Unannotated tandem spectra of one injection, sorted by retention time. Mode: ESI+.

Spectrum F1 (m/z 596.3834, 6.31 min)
133.0867:16 155.0697:21 184.0707:27 301.1407:23 363.2073:21 380.3154:16 415.2533:98 583.4315:25 593.4457:17 596.3851:100

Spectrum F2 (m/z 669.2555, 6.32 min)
511.2281:7 539.2263:8 553.2450:27 554.2493:16 567.2224:25 568.2254:10 582.2460:39 583.2495:17 667.2394:9 669.2557:100

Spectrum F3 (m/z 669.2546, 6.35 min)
533.2164:9 553.2419:31 554.2474:15 565.2415:9 567.2196:31 568.2261:11 582.2462:37 583.2442:19 643.2055:7 669.2546:100

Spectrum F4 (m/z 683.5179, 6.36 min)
116.0692:21 184.0712:28 380.3176:67 439.3936:12 440.3895:16 571.2534:12 661.2056:15 680.4774:15 681.5007:26 683.5180:100

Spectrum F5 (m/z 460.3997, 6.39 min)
105.0707:2 131.0695:2 236.1514:1 315.1752:4 327.1829:2 351.1520:2 439.3459:2 441.3209:1 458.7999:2 460.4008:100

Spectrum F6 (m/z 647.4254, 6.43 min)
155.1047:23 184.0742:31 277.1544:59 300.2168:39 322.2133:34 413.2980:100 414.3035:32 492.3180:32 644.4792:30 645.4849:48

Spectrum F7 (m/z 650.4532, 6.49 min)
155.1069:30 180.1028:36 184.0728:29 277.1547:87 300.2186:31 413.3006:96 414.3009:32 421.2813:35 492.3160:28 650.4493:100

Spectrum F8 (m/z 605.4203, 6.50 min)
105.0706:7 133.0848:9 184.0732:22 234.1991:10 360.3139:6 584.4658:6 602.4108:10 602.4653:6 603.2291:10 605.4221:100

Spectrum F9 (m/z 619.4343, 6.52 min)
104.1083:20 184.0728:28 393.9716:26 413.9774:24 475.9985:27 477.9880:35 521.3279:18 540.0093:32 558.0173:46 619.4371:100

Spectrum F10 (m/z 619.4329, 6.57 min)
184.0714:11 380.3096:12 393.9738:18 477.9912:24 478.9810:15 540.0040:29 558.0181:13 616.4377:11 617.4052:12 619.4351:100

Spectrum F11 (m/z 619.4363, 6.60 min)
121.0683:28 184.0737:25 331.9491:26 380.3180:53 415.9724:38 455.9907:46 459.4370:36 475.9908:40 540.0010:48 619.4398:100

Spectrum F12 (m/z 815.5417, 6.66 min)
95.0855:3 109.1017:2 188.0912:5 203.1792:2 221.1905:57 222.1932:8 290.2477:4 408.2762:100 409.2787:31 410.2801:4

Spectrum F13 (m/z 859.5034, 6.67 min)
184.0724:19 221.1895:12 380.2167:64 381.2208:21 408.2740:21 430.2535:17 448.2304:16 452.2377:100 453.2410:17 859.5070:36

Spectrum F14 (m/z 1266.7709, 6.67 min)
380.2159:4 452.2379:100 453.2418:25 454.2438:4 859.5044:35 860.5074:19 861.5141:5

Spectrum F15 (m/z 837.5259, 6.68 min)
221.1904:4 340.2249:2 358.2361:14 359.2383:3 430.2606:100 430.9372:4 431.2610:71 432.2621:8 837.5214:4

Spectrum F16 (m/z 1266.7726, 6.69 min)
380.2163:6 452.2382:100 453.2415:24 454.2448:5 859.5056:38 860.5082:17 861.5094:4

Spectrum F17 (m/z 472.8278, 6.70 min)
133.0853:22 166.0892:15 177.1110:17 188.1033:15 232.1274:13 362.2220:27 362.7233:17 371.2399:20 373.2112:100 373.7117:30

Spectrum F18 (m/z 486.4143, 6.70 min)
144.1017:8 155.0981:5 177.1121:9 221.1876:9 236.1469:13 408.2736:28 486.4159:100

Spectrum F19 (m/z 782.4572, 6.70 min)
133.0868:16 145.0685:18 147.0466:86 191.0726:17 221.0816:37 239.0937:26 380.3123:18 430.2586:24 585.3320:28 782.4559:100

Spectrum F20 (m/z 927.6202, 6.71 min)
133.0847:19 177.1109:9 409.2838:8 430.2574:5 524.3705:8 922.6705:5 923.6741:30 924.6714:11 925.6811:8 927.6202:100

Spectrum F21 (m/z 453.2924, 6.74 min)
166.0909:17 177.1109:26 188.1029:13 210.1179:12 232.1289:12 351.2001:51 351.7003:28 352.2019:15 380.2147:11 453.2923:100

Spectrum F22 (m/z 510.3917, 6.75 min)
104.1078:48 105.1079:6 125.0007:17 184.0737:38 251.0638:6 358.2380:5 430.2555:9 431.2560:6 441.2301:4 510.3922:100

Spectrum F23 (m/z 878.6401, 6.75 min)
131.0711:7 133.0863:32 177.1124:26 184.0750:25 380.3203:7 430.2560:6 471.3153:6 679.4027:10 861.6085:6 878.6407:100

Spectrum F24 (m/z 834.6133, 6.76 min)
133.0862:14 177.1112:6 184.0725:6 221.1916:6 358.2343:8 408.2757:5 430.2562:100 431.2590:21 635.3776:12 834.6140:51

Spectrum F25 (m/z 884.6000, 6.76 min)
133.0850:7 184.0733:12 247.1524:10 430.2583:15 452.2303:7 609.2792:10 880.6405:12 882.5576:8 882.6191:8 884.5947:100

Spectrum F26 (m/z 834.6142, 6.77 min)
133.0856:23 134.0872:4 177.1141:9 358.2362:8 380.3156:5 430.2563:100 431.2583:22 635.3843:11 636.3802:4 834.6146:92

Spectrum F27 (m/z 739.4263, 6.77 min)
133.0847:4 147.0472:17 148.0492:4 184.0732:6 191.0737:6 221.0815:6 239.0939:7 541.2984:11 737.5121:4 739.4244:100

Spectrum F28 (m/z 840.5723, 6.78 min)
358.2337:10 359.2378:4 380.3144:4 430.2557:100 431.2581:32 432.2640:6 836.6200:6 837.5686:3 837.6180:4 840.5714:58

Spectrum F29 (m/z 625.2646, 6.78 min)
184.0741:12 380.3161:13 381.3188:9 607.2546:11 621.4838:14 622.0297:37 622.4811:40 623.0298:10 623.4935:24 625.2651:100

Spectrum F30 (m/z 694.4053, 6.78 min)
103.0215:14 133.0835:9 145.0679:15 147.0475:100 184.0703:15 191.0733:18 221.0815:10 239.0917:26 497.2775:30 694.4032:76

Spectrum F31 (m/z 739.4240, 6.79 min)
147.0467:3 239.0944:1 380.3182:1 383.2054:2 430.2563:1 493.2704:2 607.3408:2 611.3289:2 612.3473:1 739.4234:100

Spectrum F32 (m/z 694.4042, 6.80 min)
145.0695:15 147.0473:72 148.0484:11 184.0740:12 191.0723:22 221.0831:13 239.0949:18 497.2773:40 498.2859:15 694.4014:100

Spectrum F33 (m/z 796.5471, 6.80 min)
123.1161:2 133.0845:2 184.0735:5 380.3101:3 381.3257:2 792.6010:10 793.5884:5 794.5347:3 794.6045:2 796.5472:100

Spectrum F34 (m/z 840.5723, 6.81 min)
184.0720:5 221.1875:3 358.2329:10 430.2558:100 431.2591:42 432.2628:6 837.5190:4 837.5884:3 838.5835:4 840.5739:22

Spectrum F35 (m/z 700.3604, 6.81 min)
184.0705:21 430.2594:10 431.2608:13 525.2015:8 568.1920:10 656.2062:9 697.4430:9 698.3945:10 698.4580:16 700.3604:100

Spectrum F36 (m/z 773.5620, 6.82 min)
133.0850:19 175.0961:9 177.1110:13 353.2143:10 430.2582:11 591.3557:100 592.3622:20 593.3596:11 752.5770:7 773.5620:9

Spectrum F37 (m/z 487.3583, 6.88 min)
236.1445:4 355.3088:8 487.3591:100

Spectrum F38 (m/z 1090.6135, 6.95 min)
105.0707:12 133.0843:12 184.0759:5 251.1439:5 327.1709:6 329.1870:9 1085.6620:5 1086.6816:7 1087.6691:7 1090.6124:100

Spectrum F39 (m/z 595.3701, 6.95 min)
105.0689:31 133.0856:34 177.1101:18 415.2517:100 416.2560:19 503.2440:52 504.2481:20 521.2518:18 553.2783:23 565.2427:29

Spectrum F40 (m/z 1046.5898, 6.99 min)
133.0848:5 251.1392:6 329.1894:10 330.1964:5 507.2776:6 1041.6372:13 1042.6381:13 1043.5425:5 1043.6387:13 1046.5884:100

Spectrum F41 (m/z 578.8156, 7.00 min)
105.0685:25 243.2304:6 331.1736:6 413.3722:12 575.4133:89 575.8286:9 576.2991:7 576.3425:8 576.4150:100 578.8151:14

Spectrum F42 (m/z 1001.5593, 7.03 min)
105.0708:10 133.0853:8 177.1105:6 251.1415:6 329.1886:6 330.1937:8 996.6094:13 997.6061:21 998.6129:7 1001.5577:100

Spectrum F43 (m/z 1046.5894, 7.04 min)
105.0688:6 121.0639:5 251.1465:12 254.1643:5 329.1918:5 330.1927:7 1041.6278:9 1042.6399:12 1043.6337:7 1046.5892:100

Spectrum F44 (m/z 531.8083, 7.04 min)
105.0703:100 106.0743:22 107.0482:16 184.0728:12 199.0933:13 262.1119:17 287.1518:12 367.2955:12 503.2117:12 529.3458:13

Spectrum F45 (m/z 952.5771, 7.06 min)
105.0696:43 133.0854:18 177.1101:12 225.1271:13 251.1415:22 253.1550:8 327.1699:10 329.1885:26 330.1950:7 952.5781:100

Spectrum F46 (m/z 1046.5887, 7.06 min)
105.0688:9 106.0744:8 184.0725:6 251.1422:9 329.1870:9 330.1844:9 1041.6368:17 1042.6239:11 1043.6279:8 1046.5875:100

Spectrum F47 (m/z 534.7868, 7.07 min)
103.0554:6 105.0696:9 106.0705:9 184.0747:9 301.1579:5 531.3872:45 531.8129:6 532.3116:11 532.3884:100 534.7869:14

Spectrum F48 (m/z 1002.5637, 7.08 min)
105.0695:6 177.1112:4 225.1217:3 252.1448:3 329.1857:4 692.1995:3 997.6010:10 998.6116:13 999.6133:4 1002.5612:100

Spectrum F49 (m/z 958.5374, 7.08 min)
184.0717:7 185.0787:7 213.1065:6 252.1446:7 295.1920:6 315.1783:8 491.2707:11 954.5818:10 955.5782:9 958.5369:100

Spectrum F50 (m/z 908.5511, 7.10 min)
105.0701:89 106.0723:18 133.0854:46 177.1114:25 184.0736:21 225.1277:25 251.1413:32 329.1898:37 330.1935:16 908.5524:100

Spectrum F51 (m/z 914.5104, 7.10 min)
105.0693:5 171.0602:5 184.0730:13 199.0942:5 331.1758:5 375.1982:5 479.2474:5 910.5551:21 911.5562:7 914.5076:100

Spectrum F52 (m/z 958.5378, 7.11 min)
105.0685:12 177.1093:6 184.0719:6 329.1890:6 330.1936:5 953.5750:6 954.5817:9 955.5914:5 956.5870:4 958.5376:100

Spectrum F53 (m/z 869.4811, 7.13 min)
105.0690:10 106.0776:5 127.0405:7 177.1120:5 184.0741:21 331.1750:5 380.3131:9 865.5257:11 866.5278:11 869.4807:100

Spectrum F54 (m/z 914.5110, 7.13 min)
184.0712:20 185.0774:11 199.0935:6 243.1155:9 419.2237:8 910.5585:12 911.5534:9 912.4888:7 912.5839:8 914.5090:100

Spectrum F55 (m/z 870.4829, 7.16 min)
105.0717:9 135.0844:14 184.0734:60 215.0873:19 252.1418:15 491.2772:13 866.5283:19 867.4781:16 868.4805:10 870.4859:100

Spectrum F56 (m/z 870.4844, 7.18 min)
105.0700:14 171.0607:16 184.0728:39 244.1427:11 380.3153:8 744.4554:7 867.4778:10 868.4777:19 870.4825:100

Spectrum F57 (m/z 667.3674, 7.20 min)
184.0733:4 493.2787:4 589.4239:3 607.3459:4 663.4630:14 664.4673:14 665.2659:4 665.4169:3 665.4715:6 667.3668:100

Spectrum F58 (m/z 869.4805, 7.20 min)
105.0691:6 106.0719:5 142.0588:5 184.0727:16 225.1259:6 226.1342:4 865.5304:9 866.5286:8 867.4767:6 869.4813:100

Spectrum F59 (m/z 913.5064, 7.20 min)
105.0688:25 125.0041:10 132.0894:11 184.0736:21 894.5792:8 908.5424:12 909.5517:24 910.5474:14 911.5505:13 913.5073:100

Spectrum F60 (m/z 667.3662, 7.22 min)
105.0666:9 163.0395:11 184.0738:20 379.2063:8 381.3411:6 589.4161:9 663.4700:12 664.4724:37 665.4716:24 667.3677:100

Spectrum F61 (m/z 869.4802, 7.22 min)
105.0691:13 133.0849:9 184.0730:31 225.1249:7 313.2756:7 607.2565:7 865.5302:9 866.5306:11 867.4730:12 869.4790:100

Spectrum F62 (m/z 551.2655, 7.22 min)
105.0698:11 131.0861:7 133.0869:7 449.1921:6 461.2339:10 463.2153:12 533.2719:10 548.3251:9 549.3192:6 551.2652:100

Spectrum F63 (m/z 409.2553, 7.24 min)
184.0722:5 188.0574:3 209.1047:6 221.1892:5 406.3477:4 407.2321:5 407.3505:5 409.2557:100

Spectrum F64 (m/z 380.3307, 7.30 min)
105.0700:14 146.0927:5 184.0719:6 195.1246:5 276.2739:10 301.1358:5 380.3289:100

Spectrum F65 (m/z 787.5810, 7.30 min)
116.0699:21 184.0733:19 282.2866:8 336.3261:8 380.3154:100 381.3173:29 439.3904:26 440.3968:11 785.4897:10 787.5853:52

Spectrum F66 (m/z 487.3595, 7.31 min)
103.0550:7 105.0737:12 106.0743:5 184.0746:7 230.1250:5 358.3312:6 368.2367:7 484.3673:7 485.2212:4 487.3604:100

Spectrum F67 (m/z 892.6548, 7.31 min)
131.0951:7 133.0855:68 175.0981:12 177.1109:23 184.0727:44 221.1430:7 251.1350:7 459.2697:8 679.4192:6 892.6531:100

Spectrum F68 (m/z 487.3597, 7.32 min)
184.0761:6 269.2408:5 357.3261:8 358.3276:7 369.2575:6 437.9093:7 484.4087:5 487.3588:100

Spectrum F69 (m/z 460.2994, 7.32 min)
133.0867:13 177.1082:15 351.2001:72 351.7047:19 352.2015:14 362.2278:13 377.1744:12 457.3612:27 458.3557:14 460.3003:100

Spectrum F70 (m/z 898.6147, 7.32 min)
105.0707:9 184.0736:23 185.0794:6 196.0772:6 222.1335:5 894.6594:15 895.5359:6 895.6597:8 896.6464:8 898.6135:100

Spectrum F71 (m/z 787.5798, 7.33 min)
116.0707:19 123.1176:10 184.0743:30 297.1424:9 375.2466:8 380.3163:100 381.3218:17 439.3907:33 785.5644:11 787.5848:50

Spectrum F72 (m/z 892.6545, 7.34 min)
133.0867:42 134.0908:13 147.1002:9 177.1108:25 184.0723:36 210.1359:11 679.4134:14 679.4979:8 889.5922:10 892.6572:100

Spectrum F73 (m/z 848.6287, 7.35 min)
133.0844:35 149.0235:20 150.0256:11 184.0742:20 185.0759:10 635.3822:22 636.3889:12 703.2753:11 844.5894:8 848.6312:100

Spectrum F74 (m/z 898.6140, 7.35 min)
133.0927:11 184.0743:41 185.0816:10 898.6132:100

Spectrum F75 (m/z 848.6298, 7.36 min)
133.0865:34 149.0225:6 177.1121:15 184.0725:28 199.0717:7 235.0932:6 635.3838:7 636.3815:10 703.2722:8 848.6298:100

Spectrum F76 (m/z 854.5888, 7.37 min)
133.0864:5 184.0734:23 313.2727:5 380.3144:8 850.6289:10 851.5685:5 851.6233:6 852.5502:9 852.6447:6 854.5850:100

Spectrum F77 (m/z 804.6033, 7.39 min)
116.0724:11 133.0856:28 177.1129:17 184.0728:20 380.3135:35 381.3195:12 439.3836:13 440.3926:15 591.3596:18 804.6045:100

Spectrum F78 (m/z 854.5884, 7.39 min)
131.0742:4 184.0732:35 439.3874:4 636.3735:6 836.5547:4 839.5607:4 850.6332:7 851.5651:7 852.5302:7 854.5890:100

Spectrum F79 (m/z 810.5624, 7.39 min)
184.0731:23 234.1131:5 380.3148:14 381.3161:6 440.3915:7 752.5062:5 806.6062:9 807.6106:12 808.6114:14 810.5643:100

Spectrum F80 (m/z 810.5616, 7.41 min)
184.0737:7 313.2754:4 380.3137:12 440.3946:3 455.3835:2 722.5267:3 806.5990:8 807.6013:8 808.6039:8 810.5632:100

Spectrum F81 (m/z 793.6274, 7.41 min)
116.0717:10 184.0750:13 380.3143:89 381.3173:25 439.3918:17 440.3907:14 789.5953:36 790.6019:24 791.6105:93 793.6301:100

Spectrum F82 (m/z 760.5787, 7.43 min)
133.0859:40 177.1136:11 184.0727:15 221.1346:3 392.3158:4 439.3769:3 547.3313:28 548.3443:8 549.3343:5 760.5799:100

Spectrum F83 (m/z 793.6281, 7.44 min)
116.0708:21 184.0728:24 265.2501:12 380.3160:99 381.3189:22 439.3878:22 789.5995:24 790.5977:36 791.6124:100 793.6291:80

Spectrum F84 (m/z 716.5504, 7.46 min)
133.0878:9 177.1105:17 178.1194:5 184.0709:17 459.2820:6 503.3095:36 504.3010:13 699.5167:6 713.4797:7 716.5513:100

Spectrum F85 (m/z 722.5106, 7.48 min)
177.1157:2 184.0718:4 313.2707:1 504.3138:2 505.3046:2 702.2520:2 718.5569:3 719.5618:2 720.4445:2 722.5096:100

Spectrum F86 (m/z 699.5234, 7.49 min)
133.0855:28 175.0961:8 177.1122:17 266.1713:6 459.2749:6 460.2809:8 503.3062:100 504.3086:23 505.3100:9 678.2847:8

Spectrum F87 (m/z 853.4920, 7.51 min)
115.0759:3 129.0885:2 184.0708:13 381.3145:2 435.2730:2 497.2755:3 498.2764:2 696.5921:2 851.5693:2 853.4913:100

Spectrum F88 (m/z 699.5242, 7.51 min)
133.0859:22 177.1126:16 184.0698:5 221.1367:8 309.1882:4 353.2129:6 503.3066:100 504.3048:28 505.3043:7 699.5307:5

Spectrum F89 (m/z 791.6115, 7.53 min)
116.0714:20 184.0726:23 265.2528:15 380.3168:100 381.3174:35 439.3914:39 787.5868:19 788.5850:15 789.5943:68 791.6116:100

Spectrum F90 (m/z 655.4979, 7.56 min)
133.0851:18 177.1110:24 184.0717:8 221.1353:18 236.1514:5 265.1666:5 371.2213:5 459.2813:100 460.2818:19 461.2881:6

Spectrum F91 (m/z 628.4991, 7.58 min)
133.0850:25 134.0892:13 177.1094:7 221.1389:11 415.2529:85 416.2574:16 611.4741:11 625.2654:13 626.2670:13 628.4988:100

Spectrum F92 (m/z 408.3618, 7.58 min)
105.0703:17 184.0809:5 304.3019:6 350.2577:3 408.3617:100

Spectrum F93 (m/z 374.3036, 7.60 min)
177.1471:5 224.0415:11 225.0429:5 257.0172:6 304.2980:39 305.3009:9 372.2522:47 374.3028:100

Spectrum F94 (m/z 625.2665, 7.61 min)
133.0860:24 177.1102:15 325.2128:6 415.2546:100 416.2559:11 611.4770:8 622.0311:25 623.0292:8 623.4931:7 625.2641:8

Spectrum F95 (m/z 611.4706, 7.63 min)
133.0866:20 177.1124:14 283.1707:10 369.3271:8 371.2256:7 415.2542:100 416.2566:28 609.2656:23 609.3282:8 609.4786:8

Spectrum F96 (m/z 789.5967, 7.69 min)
116.0728:17 184.0729:28 236.1471:13 380.3151:100 381.3177:24 439.3867:20 440.3874:17 786.6098:23 787.5853:26 789.5962:99

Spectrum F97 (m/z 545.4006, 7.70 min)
105.0712:5 107.0503:6 133.0849:4 142.1610:3 144.0964:3 149.0611:7 162.0936:3 184.0715:6 419.3572:3 545.4005:100

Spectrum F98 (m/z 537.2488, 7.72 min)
133.0872:9 177.1104:7 327.2011:34 436.2213:8 437.2409:7 449.1947:8 450.2052:8 509.2541:18 535.2303:8 537.2471:100

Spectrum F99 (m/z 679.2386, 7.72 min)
365.2632:7 547.2297:8 564.2031:8 588.1971:9 589.2045:7 592.1980:24 593.1955:8 619.2184:6 677.4786:100 679.2402:76

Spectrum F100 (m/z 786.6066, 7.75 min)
116.0717:24 184.0711:47 236.1487:22 265.2515:30 380.3151:100 381.3228:25 390.2468:22 439.3882:41 750.5819:27 786.6094:40

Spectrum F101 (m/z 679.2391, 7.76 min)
184.0724:14 588.2003:19 589.2037:4 592.2001:4 619.2134:6 675.4820:4 676.4721:5 677.3737:6 677.4804:100 679.2419:51

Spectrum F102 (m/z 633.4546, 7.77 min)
107.0858:4 175.1432:5 184.0739:5 489.2331:6 546.2607:7 605.2794:7 630.3893:5 631.3349:8 631.5078:5 633.4527:100

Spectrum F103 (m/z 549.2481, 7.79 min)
107.0484:9 452.2249:7 476.2184:22 493.2658:7 521.2512:14 522.2518:7 533.2536:11 546.4029:8 547.4310:13 549.2490:100

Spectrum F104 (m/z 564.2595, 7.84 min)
462.1951:14 476.2098:27 490.2207:31 491.2273:23 502.2575:40 503.2546:15 520.2701:53 521.2715:15 546.2397:16 564.2603:100

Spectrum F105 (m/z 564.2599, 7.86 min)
462.1945:14 465.2218:18 476.2097:14 476.2472:13 477.2151:14 491.2260:18 520.2752:19 521.2729:14 523.2715:22 564.2633:100

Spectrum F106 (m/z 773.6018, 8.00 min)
116.0727:18 184.0730:21 313.2714:12 380.3146:81 381.3192:24 439.3879:22 756.5891:11 770.6141:11 771.5842:41 773.6008:100

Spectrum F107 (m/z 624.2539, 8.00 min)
477.2269:39 491.2081:79 492.2117:21 502.2292:17 536.2404:94 537.2446:34 563.2294:18 621.2368:23 622.0287:53 624.2523:100

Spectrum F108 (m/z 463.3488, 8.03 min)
105.0718:9 120.0801:13 251.1187:8 259.2354:11 335.3428:19 336.3438:8 356.3244:8 460.3874:16 461.3725:7 463.3501:100

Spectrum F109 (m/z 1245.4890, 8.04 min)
505.2111:3 536.2418:4 609.2635:3 621.2354:28 622.2383:9 623.2493:100 623.4507:3 624.2529:51 625.2546:21 626.2567:5

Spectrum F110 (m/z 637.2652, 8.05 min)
184.0716:10 333.2397:37 334.2434:13 505.2573:7 546.2242:31 547.2333:11 550.2207:15 551.2160:10 635.4229:7 637.2631:100

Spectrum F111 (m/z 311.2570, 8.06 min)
207.0917:8 215.0894:8 216.1101:6 222.0940:7 236.0912:7 250.1089:17 251.1179:100 252.1187:9 260.1213:11 279.2303:14

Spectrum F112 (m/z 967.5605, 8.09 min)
115.0758:11 184.0739:7 311.2537:6 964.5834:4 965.6395:4 967.5607:100

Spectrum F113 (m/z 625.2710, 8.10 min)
451.2141:30 465.2291:18 466.2353:22 493.2592:17 521.2556:18 523.2346:13 538.2581:43 565.2452:27 566.2497:15 625.2697:100

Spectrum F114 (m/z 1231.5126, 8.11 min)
605.2402:36 606.2381:15 607.2549:81 608.2571:35 609.2698:16 610.2724:15 623.2526:24 624.2479:17 625.2653:100 626.2695:49

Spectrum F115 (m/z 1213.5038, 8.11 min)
548.2380:5 605.2390:45 606.2440:19 607.2525:100 607.3413:5 608.2586:41 609.2632:12 610.2776:9 625.2626:18 626.2758:6

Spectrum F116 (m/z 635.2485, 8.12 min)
333.2384:11 516.2162:11 533.2047:7 544.2089:22 545.2063:16 548.2017:25 549.2038:14 550.2174:18 575.2283:9 635.2472:100

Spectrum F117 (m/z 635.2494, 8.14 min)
503.2500:10 516.2140:14 517.2244:13 544.2079:48 546.2228:26 547.2367:10 548.2038:42 549.2119:19 550.2173:25 635.2502:100

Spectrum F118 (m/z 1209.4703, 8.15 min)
529.2190:3 603.2214:32 604.2240:14 605.2388:100 606.2413:49 607.2512:17 607.3317:3 608.2568:10 609.2717:7 621.2397:3

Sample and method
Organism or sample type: Cyanobacteria
Mass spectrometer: maXis
Study: Cyanobacteria Plate 32 33 34
Keywords: cyanobacterial extracts
